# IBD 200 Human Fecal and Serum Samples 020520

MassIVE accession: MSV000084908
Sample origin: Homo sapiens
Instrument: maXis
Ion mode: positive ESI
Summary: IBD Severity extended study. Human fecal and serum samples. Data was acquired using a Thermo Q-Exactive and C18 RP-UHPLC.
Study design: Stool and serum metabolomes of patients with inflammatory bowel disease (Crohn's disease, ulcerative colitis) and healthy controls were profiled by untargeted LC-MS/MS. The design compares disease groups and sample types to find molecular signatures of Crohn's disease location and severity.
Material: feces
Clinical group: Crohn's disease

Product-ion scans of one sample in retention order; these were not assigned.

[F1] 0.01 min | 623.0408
289.9422 3.9;
331.9540 7.1;
351.9590 7.4;
393.9689 15.8;
413.9759 8.4;
415.9716 11.1;
455.9862 16.4;
457.9813 4.7;
475.9944 16.3;
477.9889 31.1;
478.9921 4.0;
540.0060 92.0;
541.0071 8.9;
558.0155 26.7;
623.0325 100.0

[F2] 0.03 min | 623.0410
289.9427 4.5;
331.9528 6.9;
351.9612 6.5;
353.9571 5.9;
393.9704 17.3;
413.9777 11.3;
415.9728 11.9;
455.9866 14.7;
457.9816 5.1;
475.9936 15.2;
477.9890 36.1;
540.0062 100.0;
541.0109 9.2;
558.0185 33.9

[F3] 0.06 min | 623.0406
269.9353 4.0;
331.9541 7.8;
351.9601 6.4;
353.9546 4.4;
393.9700 15.9;
413.9760 11.3;
415.9734 12.0;
455.9872 12.6;
457.9833 5.2;
475.9926 16.3;
477.9908 34.1;
540.0057 89.2;
541.0085 8.9;
558.0165 27.3;
623.0320 100.0

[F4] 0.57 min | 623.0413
331.9536 7.3;
351.9598 4.4;
353.9541 3.9;
393.9699 14.7;
413.9764 9.9;
415.9734 11.9;
455.9842 12.5;
457.9831 4.0;
475.9937 17.3;
477.9892 31.9;
540.0067 79.7;
541.0095 9.7;
558.0165 23.5;
623.0320 100.0

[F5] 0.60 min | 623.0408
331.9508 5.1;
351.9597 6.5;
393.9705 13.8;
413.9763 9.1;
415.9715 9.1;
455.9875 13.5;
457.9871 3.9;
475.9942 18.8;
477.9894 29.1;
478.9872 4.7;
540.0062 84.7;
541.0086 9.6;
558.0168 28.6;
623.0319 100.0

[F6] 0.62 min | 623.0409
289.9447 3.4;
331.9521 6.5;
351.9586 6.6;
353.9567 3.8;
393.9696 11.2;
413.9755 8.7;
415.9724 9.4;
455.9877 12.2;
457.9833 4.0;
475.9932 16.0;
477.9886 29.3;
478.9833 3.8;
540.0046 83.8;
541.0092 8.1;
558.0153 23.8;
559.0199 3.4;
623.0325 100.0

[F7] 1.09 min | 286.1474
95.0834 21.5;
115.0572 16.2;
121.0657 16.2;
141.0675 30.9;
145.0657 38.2;
147.0417 34.0;
153.0688 33.8;
155.0632 26.4;
155.0835 100.0;
157.0650 53.7;
160.0518 17.5;
165.0687 51.6;
168.0527 16.2;
169.0698 18.3;
172.0490 22.3;
173.0586 68.1;
173.1006 23.3;
181.0630 78.3;
183.0794 42.4;
185.0568 30.6;
191.0821 49.5;
201.0907 84.6;
202.0902 22.0;
209.0616 25.4;
211.0740 35.6;
219.0862 20.4;
227.0701 19.9;
229.0851 41.6

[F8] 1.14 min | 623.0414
289.9433 6.2;
331.9529 9.0;
351.9597 4.5;
353.9562 4.0;
393.9690 14.4;
395.9659 4.1;
413.9772 10.0;
415.9707 12.4;
455.9869 17.4;
457.9799 5.3;
475.9948 19.1;
477.9900 34.5;
478.9857 5.1;
540.0053 91.4;
541.0093 8.9;
558.0180 30.8;
623.0323 100.0

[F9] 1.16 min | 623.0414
289.9431 5.1;
331.9547 8.5;
351.9591 6.0;
393.9712 19.8;
413.9774 12.7;
415.9703 11.8;
455.9867 14.7;
457.9821 3.8;
475.9945 21.0;
477.9884 35.5;
540.0054 100.0;
541.0058 10.8;
558.0161 34.4

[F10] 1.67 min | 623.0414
331.9529 8.4;
351.9615 6.3;
393.9684 15.0;
413.9771 12.7;
415.9710 10.0;
455.9867 20.3;
457.9812 6.1;
475.9945 17.2;
477.9900 38.5;
540.0056 100.0;
541.0086 10.8;
558.0155 31.3;
559.0215 4.8

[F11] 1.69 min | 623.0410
289.9425 5.2;
329.9568 4.2;
331.9508 9.1;
351.9591 6.3;
353.9524 4.7;
393.9708 17.9;
413.9770 12.7;
415.9709 10.6;
455.9863 18.4;
457.9834 5.8;
475.9940 18.1;
477.9883 37.5;
540.0063 100.0;
541.0072 8.4;
558.0153 30.8

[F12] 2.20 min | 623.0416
289.9410 5.1;
290.9268 5.0;
291.9348 4.4;
329.9604 4.5;
331.9549 9.5;
333.9513 4.6;
351.9597 7.4;
353.9580 5.1;
393.9697 17.6;
413.9774 9.1;
415.9731 10.7;
455.9869 17.1;
457.9874 5.8;
475.9939 19.5;
477.9894 32.4;
478.9918 5.2;
540.0064 100.0;
541.0109 9.9;
558.0172 30.4;
559.0204 4.2

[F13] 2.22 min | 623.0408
289.9445 7.2;
331.9526 6.6;
351.9582 7.3;
353.9540 3.8;
393.9710 17.4;
413.9761 7.6;
415.9707 13.9;
455.9883 17.6;
457.9835 3.8;
475.9968 15.6;
477.9906 37.4;
540.0061 90.5;
541.0111 10.1;
558.0154 27.0;
559.0195 4.5;
623.0314 100.0

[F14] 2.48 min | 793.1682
137.0951 2.8;
154.1219 12.1;
155.1217 2.4;
172.1327 100.0;
173.1361 13.0

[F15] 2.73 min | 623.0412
291.9409 5.1;
331.9518 7.2;
351.9566 7.4;
393.9709 14.3;
413.9730 9.7;
415.9720 10.0;
455.9899 16.3;
457.9863 6.3;
475.9924 17.2;
477.9904 37.8;
478.9854 4.9;
540.0060 100.0;
541.0070 10.2;
558.0173 39.6

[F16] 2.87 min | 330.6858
86.0975 11.4;
109.1011 12.0;
119.0850 9.7;
130.0881 6.6;
154.1224 22.3;
166.1213 79.3;
178.1215 7.0;
196.1328 42.2;
197.1349 5.3;
232.1322 9.9;
233.1413 5.7;
250.1417 10.1;
262.1383 16.8;
278.1367 38.6;
279.1385 6.7;
280.1568 8.6;
296.1493 25.1;
298.1615 9.2;
314.1581 60.4;
315.1638 6.9;
316.1735 100.0

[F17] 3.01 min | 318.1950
67.0527 9.8;
83.0480 8.3;
93.0683 12.2;
95.0479 9.1;
95.0846 35.3;
109.1011 11.3;
110.0608 9.0;
111.0438 51.7;
119.0832 7.3;
136.1117 6.6;
137.0953 26.6;
138.1259 22.7;
152.1050 9.9;
154.1215 56.5;
155.1244 8.3;
166.1214 66.5;
178.1237 9.8;
180.1378 7.3;
196.1328 100.0;
197.1348 18.8;
208.1289 8.2;
218.1514 11.3;
222.1473 7.4;
224.1281 11.4;
246.1499 21.3;
264.1590 40.7;
282.1697 19.0;
300.1794 49.7

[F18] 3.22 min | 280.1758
65.0384 3.5;
80.0481 6.4;
81.0450 4.2;
82.0654 7.9;
92.0487 61.0;
93.0514 12.2;
95.0592 3.3;
96.0611 3.6;
103.0527 12.1;
107.0590 9.6;
108.0440 73.9;
109.0464 3.9;
120.0793 28.5;
121.0831 3.7;
122.0711 14.9;
123.0775 4.7;
124.0861 100.0;
125.0900 9.3;
130.0608 3.5;
156.0111 15.6;
186.0332 12.9;
201.0439 3.5;
204.0419 12.1;
213.1144 17.8;
214.1165 5.4

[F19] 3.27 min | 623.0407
289.9427 5.3;
311.9444 5.1;
331.9515 8.6;
351.9585 7.8;
393.9720 17.6;
413.9758 13.0;
415.9742 14.2;
455.9902 19.7;
475.9949 17.1;
477.9893 39.2;
540.0051 100.0;
541.0078 14.1;
558.0170 28.5

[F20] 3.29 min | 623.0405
289.9418 6.1;
329.9587 4.7;
331.9527 13.0;
351.9625 9.0;
373.9624 4.6;
393.9713 18.1;
395.9670 4.7;
413.9777 10.1;
415.9718 13.0;
455.9874 18.0;
457.9849 6.4;
475.9939 19.7;
477.9877 38.0;
540.0059 100.0;
541.0121 14.3;
558.0172 32.7;
559.0135 4.7

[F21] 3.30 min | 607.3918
70.0662 8.7;
116.0722 4.7;
120.0802 3.2;
169.1325 25.2;
170.1386 2.6;
171.1542 3.4;
197.1280 79.5;
198.1309 16.1;
213.1227 100.0;
214.1238 9.8;
286.7131 3.0;
296.1963 85.0;
297.1990 30.0;
312.1872 5.7;
367.2740 11.5;
368.2737 5.8;
393.2504 9.4;
395.2630 14.6;
396.2656 5.7;
492.3231 4.8

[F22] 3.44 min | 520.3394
86.0967 75.2;
89.0591 71.1;
133.0844 100.0;
177.1105 41.2;
179.0781 32.0;
320.0428 31.4

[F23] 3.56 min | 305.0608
120.0789 8.5;
143.0717 19.6;
144.0805 8.4;
146.1005 5.0;
160.0745 20.5;
180.1002 7.7;
188.0691 100.0;
189.0724 7.9;
210.0508 9.6

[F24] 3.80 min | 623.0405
125.9917 4.2;
289.9419 4.9;
331.9526 8.2;
351.9595 8.0;
353.9542 4.2;
393.9672 13.1;
413.9761 13.3;
415.9707 11.7;
455.9870 16.7;
457.9835 5.6;
475.9928 20.4;
477.9892 43.2;
478.9833 4.8;
540.0055 100.0;
541.0088 8.2;
558.0178 29.5

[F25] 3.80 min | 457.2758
86.0955 3.0;
110.0718 3.6;
120.0560 3.1;
133.0637 3.0;
135.0438 4.0;
136.0751 3.0;
150.0662 18.6;
151.0719 2.4;
165.0896 100.0;
166.0927 11.7;
177.0875 2.5;
235.1257 2.8;
247.1470 2.6;
259.1449 2.4;
265.1160 2.1;
305.1862 22.9;
306.1878 5.1;
426.2205 2.7;
457.2713 23.8

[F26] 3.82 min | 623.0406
331.9545 8.9;
351.9556 6.4;
353.9559 5.3;
393.9709 20.5;
413.9757 10.9;
415.9712 13.5;
455.9870 21.0;
457.9799 5.2;
475.9921 18.5;
477.9885 47.8;
478.9842 5.9;
540.0054 100.0;
541.0084 10.9;
558.0146 28.4

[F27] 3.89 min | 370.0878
106.0640 8.6;
107.0714 4.8;
135.0541 77.8;
136.0576 7.3;
136.0747 18.5;
152.0148 2.5;
166.0183 3.6;
204.0625 7.9;
205.0697 11.0;
236.0343 100.0;
237.0366 7.4;
238.0310 4.0;
254.0928 3.7;
268.1100 2.2;
336.0941 2.1;
337.1028 15.0

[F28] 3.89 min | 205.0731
78.0303 5.8;
80.0469 6.4;
84.9580 5.1;
92.0489 18.6;
94.0638 6.8;
106.0645 100.0;
107.0717 84.1;
108.0791 40.8;
122.0581 25.8;
134.0461 18.7;
136.0740 75.6;
137.0156 8.3;
166.0182 30.9

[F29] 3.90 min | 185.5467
79.0414 2.3;
80.0483 7.9;
92.0489 3.1;
106.0645 23.3;
107.0722 32.3;
108.0789 12.9;
111.0119 2.4;
122.0587 8.3;
133.0389 4.4;
134.0464 13.8;
136.0745 35.6;
137.0159 22.9;
137.0785 2.7;
138.0231 7.2;
166.0185 100.0;
167.0209 8.9;
168.0171 4.1

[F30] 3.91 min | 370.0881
106.0643 9.4;
107.0712 6.9;
135.0543 83.4;
136.0743 24.1;
137.0775 2.3;
152.0152 5.0;
153.0226 2.0;
166.0184 4.1;
204.0622 7.3;
205.0705 9.5;
236.0342 100.0;
237.0361 9.9;
238.0321 4.7;
239.1048 2.3;
252.0753 2.0;
253.0847 2.4;
254.0919 5.4;
268.1067 3.1;
337.1016 13.9;
338.1060 2.1

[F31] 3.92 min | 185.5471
68.0135 2.4;
80.0490 4.8;
106.0648 21.0;
107.0721 35.0;
108.0415 2.0;
108.0788 13.2;
122.0588 7.7;
133.0402 3.7;
134.0461 11.9;
136.0748 30.4;
137.0156 25.1;
137.0779 2.1;
138.0234 6.3;
165.0092 2.9;
166.0184 100.0;
167.0212 3.6;
168.0144 3.3

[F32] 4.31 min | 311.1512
92.0489 38.9;
93.0544 5.8;
108.0436 51.8;
124.0493 3.9;
127.0484 7.0;
141.0532 7.3;
154.0599 14.5;
156.0093 25.6;
156.0757 100.0;
157.0787 9.4;
173.0571 10.4;
245.1041 4.8;
258.0710 10.0

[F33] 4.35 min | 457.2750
84.0795 2.3;
105.0730 2.9;
123.0446 2.3;
133.0619 3.8;
134.0684 5.1;
135.0797 4.3;
150.0680 11.0;
151.0707 2.8;
165.0902 100.0;
166.0929 9.4;
195.0886 2.7;
262.1434 5.9;
263.1405 2.3;
305.1838 23.7;
306.1871 6.8;
457.2701 23.6

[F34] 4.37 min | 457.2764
103.0525 3.6;
105.0694 7.4;
120.0803 2.9;
123.0429 3.2;
133.0670 3.3;
134.0712 2.9;
136.0753 4.3;
137.0571 4.4;
150.0670 29.3;
153.0537 4.4;
165.0900 100.0;
166.0930 15.0;
167.0972 4.5;
179.0679 5.1;
195.0916 3.4;
202.1181 3.2;
204.0627 3.2;
262.1414 8.2;
263.1384 4.8;
305.1877 42.2;
306.1869 5.8;
325.1740 8.1;
343.1651 3.0

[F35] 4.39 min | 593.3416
343.1647 100.0;
344.1711 68.9;
345.1748 14.1;
466.2329 6.0;
467.2403 5.5;
468.2484 12.3;
469.2542 9.9;
470.2617 3.2;
591.3179 15.7;
593.3327 15.2

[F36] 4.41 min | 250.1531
67.0538 78.6;
79.0537 37.1;
80.9455 35.8;
84.9595 31.8;
91.0540 86.6;
93.0652 31.8;
95.0843 96.3;
97.0289 35.1;
105.0693 26.4;
109.1017 60.9;
114.0557 60.2;
119.0830 79.3;
123.0775 31.8;
125.0515 25.8;
132.9936 28.8;
154.1201 32.5;
178.0766 32.8;
179.0366 24.8;
180.1358 71.6;
191.0808 40.1;
191.1163 29.8;
204.1394 41.1;
206.1164 24.4;
208.1339 60.6;
222.1471 100.0;
223.1540 31.1;
232.1298 58.9;
233.1352 24.4

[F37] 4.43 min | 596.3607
126.0898 2.0;
166.0854 2.5;
325.1562 2.0;
343.1649 41.7;
344.1715 100.0;
345.1777 51.7;
346.1827 8.1;
468.2480 16.5;
469.2555 18.1;
470.2638 69.2;
471.2680 17.0;
472.2683 3.5;
593.3316 24.0;
594.3351 11.7

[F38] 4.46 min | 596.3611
126.0905 3.3;
166.0866 3.6;
285.1576 2.4;
343.1646 45.9;
344.1719 100.0;
345.1780 64.5;
346.1813 10.9;
468.2481 16.4;
469.2548 14.3;
470.2630 76.2;
471.2663 19.2;
472.2688 4.5;
593.3328 18.5;
594.3338 9.4

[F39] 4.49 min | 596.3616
126.0937 3.6;
166.0814 4.8;
180.1026 4.3;
285.1581 4.6;
343.1643 53.3;
344.1697 88.9;
345.1783 56.9;
346.1847 9.2;
350.7276 3.8;
367.1571 3.4;
468.2474 11.5;
469.2148 3.5;
469.2533 9.0;
470.2662 100.0;
471.2663 25.5;
472.2775 4.5;
593.3251 16.9;
594.3332 15.3

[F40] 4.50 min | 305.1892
107.0712 3.3;
120.0803 22.0;
121.0887 19.1;
162.0906 8.2;
180.1001 100.0;
181.1069 6.9;
182.1056 3.2

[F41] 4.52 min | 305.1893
84.9585 5.5;
120.0803 18.2;
121.0851 18.4;
162.0927 11.2;
180.1015 100.0;
181.1058 16.9;
194.9380 4.1

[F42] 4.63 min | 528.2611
123.0388 5.1;
151.0757 4.1;
164.0157 24.4;
165.0200 7.3;
166.0123 3.8;
173.0559 28.1;
174.0593 5.3;
196.0406 18.2;
197.0478 9.2;
236.9064 4.1;
238.0522 100.0;
239.0502 6.8;
260.1645 8.7;
261.1585 4.2;
291.2057 62.5;
292.2083 9.4;
313.1214 4.2;
449.2408 33.6;
450.2414 5.4;
525.2320 3.4;
525.2933 4.2

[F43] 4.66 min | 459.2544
122.0674 5.7;
123.0763 5.2;
138.0657 8.8;
140.0676 5.9;
149.0594 7.2;
150.0644 5.1;
151.0737 21.4;
152.0832 6.2;
165.0890 12.8;
177.0879 12.3;
179.0924 22.3;
181.0856 57.0;
182.0959 7.3;
187.0983 5.5;
202.0836 5.1;
218.1170 11.7;
245.1281 23.6;
246.1319 9.3;
260.1622 24.3;
261.1687 5.2;
289.1879 15.5;
381.1799 5.5;
396.2046 31.8;
398.2100 5.6;
439.2591 100.0;
440.2574 21.1;
441.2628 8.0;
457.2674 5.2

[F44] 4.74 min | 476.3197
126.0888 7.9;
154.1205 6.5;
180.1014 100.0;
181.0997 11.2;
182.0866 10.3;
380.3307 9.4

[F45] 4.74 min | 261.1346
115.0528 9.7;
152.0646 6.0;
153.0656 7.0;
189.0679 5.4;
191.0816 12.8;
202.0775 22.1;
203.0843 12.9;
205.1033 10.9;
215.0843 91.4;
216.0897 100.0;
217.0954 8.3;
228.0967 5.5

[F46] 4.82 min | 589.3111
73.0279 5.4;
80.0540 5.3;
87.0432 5.8;
89.0593 7.6;
124.0801 4.0;
133.0849 24.8;
144.0760 5.1;
276.1768 4.8;
299.1381 18.2;
300.1385 9.2;
343.1629 8.8;
344.1690 4.8;
346.1894 7.7;
348.2087 14.3;
349.2027 6.2;
392.2023 16.0;
393.1992 4.4;
406.2075 8.5;
407.2177 6.3;
421.2363 18.2;
447.2097 5.6;
449.2252 4.2;
464.2166 100.0;
465.2234 79.2;
466.2317 91.0;
467.2386 19.3;
468.2326 5.0;
572.3000 5.0

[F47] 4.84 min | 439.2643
105.0711 10.1;
119.0465 3.4;
133.0633 4.9;
134.0731 4.1;
150.0664 19.0;
151.0745 3.2;
165.0898 100.0;
166.0919 8.6;
177.0900 3.2;
192.1024 7.0;
218.1144 4.0;
260.1627 2.5;
261.1660 3.6;
289.1902 3.4;
295.1541 3.3;
300.8922 3.0;
433.1503 2.6;
439.2578 11.9

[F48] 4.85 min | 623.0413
89.0586 5.3;
102.0690 4.3;
133.0851 4.6;
289.9420 4.5;
291.9381 4.6;
331.9522 8.0;
351.9593 5.1;
393.9686 12.5;
395.9661 5.5;
413.9746 11.2;
415.9711 11.8;
455.9893 18.1;
457.9838 7.2;
475.9918 20.7;
477.9912 39.5;
478.9869 5.1;
540.0063 100.0;
541.0118 7.7;
558.0174 32.2

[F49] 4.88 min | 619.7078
125.9915 3.5;
133.0862 2.8;
289.9443 5.0;
290.9308 2.8;
291.9350 7.7;
331.9521 7.3;
333.9435 2.4;
349.9676 2.4;
351.9575 5.3;
353.9510 3.4;
373.9633 2.6;
393.9682 16.1;
394.9713 3.0;
395.9651 4.1;
396.9500 2.6;
413.9789 5.5;
415.9727 10.5;
455.9872 14.2;
457.9781 3.8;
475.9926 15.6;
477.9892 30.1;
478.9850 3.7;
495.9969 2.6;
540.0054 100.0;
541.0128 8.8;
558.0179 34.1;
559.0316 3.9;
560.0164 3.0

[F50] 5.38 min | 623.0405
331.9525 8.8;
351.9579 6.6;
393.9699 16.7;
413.9762 12.3;
415.9697 13.4;
455.9872 15.4;
457.9826 5.9;
475.9901 18.7;
477.9874 39.1;
540.0051 97.6;
541.0065 10.9;
558.0161 28.6;
623.0312 100.0

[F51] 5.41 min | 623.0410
269.9337 4.4;
289.9415 4.1;
290.9239 4.4;
291.9337 5.6;
331.9527 6.4;
351.9582 7.2;
393.9693 14.5;
413.9743 9.1;
415.9743 9.1;
455.9893 12.1;
457.9861 4.0;
475.9914 20.2;
477.9905 27.8;
540.0064 92.2;
541.0079 11.4;
558.0170 22.4;
559.0160 4.1;
623.0317 100.0
